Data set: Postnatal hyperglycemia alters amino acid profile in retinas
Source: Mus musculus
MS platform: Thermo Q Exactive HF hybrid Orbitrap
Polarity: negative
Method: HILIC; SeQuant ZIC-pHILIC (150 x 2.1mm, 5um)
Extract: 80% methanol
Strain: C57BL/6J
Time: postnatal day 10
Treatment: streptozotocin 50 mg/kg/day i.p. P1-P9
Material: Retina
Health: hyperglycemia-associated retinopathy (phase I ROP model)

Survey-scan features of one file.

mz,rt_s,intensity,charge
369.1979,1211,5.7e4,-
229.0614,1211,5.6e4,-
94.9960,1211,2.9e4,-
379.2062,1211,1.9e4,-
271.0811,1211,1.9e4,-
178.0589,1213,3.7e4,1
156.0768,1213,2.5e4,-
182.1084,1214,2.3e4,-
173.0617,1215,2.2e4,-
301.0504,1217,5.7e4,-
205.0939,1217,5.1e4,-
183.1135,1217,1.8e4,-
173.0633,1217,1.8e4,-
94.9966,1218,2.0e4,-
91.0386,1218,2.0e4,-
93.0177,1219,5.1e4,-
118.9171,1222,3.8e4,-
93.0178,1230,4.9e4,-
114.9352,1232,4.8e4,-
94.9631,1232,2.8e4,-
187.1192,1238,4.9e4,1
93.0178,1238,4.1e4,-
195.9051,1244,1.7e4,-
93.0178,1247,4.3e4,-
117.9275,1248,2.1e4,-
94.9625,1250,2.5e4,-
91.0053,1250,1.8e4,-
93.0178,1252,4.5e4,-
258.8910,1255,2.5e4,-
194.9391,1255,2.0e4,-
94.9631,1258,2.6e4,-
154.9464,1259,6.4e4,-
91.0389,1262,2.1e4,-
106.0399,1265,3.6e4,-
91.0366,1272,1.8e4,-
93.0178,1274,4.9e4,-
94.9626,1279,2.5e4,-
91.0051,1279,1.8e4,-
94.9631,1283,2.8e4,-
140.9645,1283,1.7e4,-
94.9960,1284,2.6e4,-
98.9657,1288,2.0e4,-
346.8450,1290,1.9e4,-
91.0051,1295,1.8e4,-
280.8731,1298,2.1e4,-
256.8902,1299,2.8e4,-
406.9023,1299,2.2e4,-
92.0242,1302,2.7e4,-
91.0389,1303,1.8e4,-
93.0178,1305,4.2e4,-
328.9249,1309,2.7e4,-
94.9631,1310,2.9e4,-
94.9961,1313,2.6e4,-
196.9349,1319,3.9e4,-
96.9763,1320,7.9e4,-
94.9966,1320,2.3e4,-
106.0399,1321,4.4e4,-
91.0384,1323,1.8e4,-
164.9385,1328,1.7e4,-
91.0050,1330,1.8e4,-
296.8828,1330,1.6e4,-
180.9572,1335,1.9e4,-
93.0178,1338,4.8e4,-
91.0053,1338,1.8e4,-
134.9601,1342,3.1e4,-
94.9963,1342,2.5e4,-
91.0364,1344,1.8e4,-
222.9144,1346,1.6e5,-
322.8621,1349,1.7e4,-
250.9474,1350,2.8e4,-
93.0178,1352,4.7e4,-
254.9188,1353,2.8e4,-
91.0389,1356,2.2e4,-
94.9625,1357,2.4e4,-
172.9694,1359,3.9e4,-
94.9631,1359,2.8e4,-
94.9965,1363,2.4e4,-
94.9958,1367,2.4e4,-
224.9059,1372,2.3e4,-
91.0055,1372,1.7e4,-
262.9072,1374,1.2e5,-
94.9964,1374,2.5e4,-
91.0367,1375,1.9e4,-
202.9180,1375,1.6e4,-
93.0178,1377,4.9e4,-
106.0399,1378,2.4e4,-
306.8972,1381,1.6e4,-
264.8988,1384,1.6e4,-
288.8866,1385,5.1e4,-
194.9515,1385,1.9e4,-
94.9625,1388,2.4e4,-
91.0051,1389,2.0e4,-
235.9041,1391,3.6e4,-
255.9005,1392,3.6e4,-
328.8792,1393,9.2e4,-
264.9082,1397,2.4e4,-
91.0389,1402,2.2e4,-
341.8686,1404,2.7e4,-
370.8725,1406,1.7e4,-
368.8721,1406,1.7e4,-
94.9959,1407,2.3e4,-
114.9352,1409,4.3e4,-
308.8887,1409,1.9e4,-
93.0178,1410,4.8e4,-
156.9074,1414,1.1e5,-
158.9077,1414,3.5e4,-
157.9083,1414,2.4e4,-
200.8975,1414,1.7e4,1
160.9090,1415,3.4e4,-
93.0178,1420,4.5e4,-
114.9352,1422,4.2e4,-
94.9964,1424,2.2e4,-
94.9630,1425,2.4e4,-
244.9056,1425,1.7e4,-
308.8828,1427,3.1e4,-
94.9960,1429,2.3e4,-
93.0178,1432,5.2e4,-
258.9090,1432,3.3e4,-
91.0387,1432,2.1e4,-
361.8650,1433,2.7e4,-
94.9625,1435,2.3e4,-
91.0050,1435,2.1e4,-
310.8775,1435,1.7e4,-
394.8509,1436,6.8e4,-
434.8434,1436,4.0e4,-
500.8155,1436,3.2e4,-
414.8469,1436,1.8e4,-
311.8913,1439,7.7e4,-
364.8733,1439,7.3e4,-
447.8331,1440,1.6e4,-
333.8861,1442,1.7e4,-
291.8950,1443,1.0e5,-
417.8553,1443,6.0e4,-
238.9126,1443,3.5e4,-
373.8847,1443,1.7e4,-
344.8771,1444,1.0e5,1
397.8591,1444,6.7e4,-
503.8241,1444,2.8e4,-
556.8062,1444,2.3e4,-
576.8023,1444,1.9e4,1
408.8546,1444,1.8e4,-
662.7713,1444,1.6e4,-
91.0055,1447,1.9e4,-
450.8416,1449,5.5e4,-
523.8200,1449,3.1e4,-
353.8883,1449,2.0e4,-
470.8378,1449,2.0e4,-
609.7885,1449,1.8e4,-
101.0031,1450,4.8e4,-
376.8648,1450,1.8e4,-
100.9656,1456,8.2e4,-
101.0228,1456,1.9e4,-
123.9696,1457,2.3e4,-
93.0177,1459,5.2e4,-
91.0385,1459,2.5e4,-
537.8323,1459,1.8e4,-
101.9796,1460,3.9e4,-
719.7636,1460,1.6e4,-
144.9423,1462,4.0e4,-
844.7216,1462,2.9e4,-
91.0052,1462,2.4e4,-
101.0029,1463,1.4e5,-
789.4051,1463,3.1e4,-
613.2986,1463,2.4e4,-
94.9627,1463,2.0e4,-
222.8557,1463,1.9e4,-
825.7292,1463,1.9e4,-
188.9863,1465,3.8e4,-
166.9960,1465,3.5e4,-
185.0133,1465,2.6e4,-
746.7551,1465,1.8e4,-
599.8334,1465,1.6e4,-
780.7632,1465,1.6e4,-
188.8923,1466,6.9e4,-
228.8675,1466,6.6e4,-
122.9415,1466,6.2e4,-
453.8499,1466,5.9e4,-
166.9169,1466,5.2e4,-
144.9432,1466,5.2e4,-
791.7395,1466,4.5e4,-
860.0479,1466,3.7e4,-
732.0917,1466,3.5e4,-
184.9213,1466,3.3e4,-
526.8413,1466,2.9e4,-
79.9976,1466,2.4e4,-
873.3778,1466,2.3e4,-
150.9614,1466,2.1e4,-
950.6862,1466,2.0e4,-
294.8108,1466,2.0e4,-
160.9638,1466,1.7e4,-
162.9218,1467,1.4e5,-
162.9955,1467,8.5e4,-
146.9785,1467,7.1e4,-
792.2422,1467,1.9e4,-
686.2766,1467,1.9e4,-
122.9916,1468,5.4e4,-
92.0243,1468,3.6e4,-
143.9903,1468,3.2e4,-
224.9152,1468,3.0e4,-
91.0387,1468,2.7e4,-
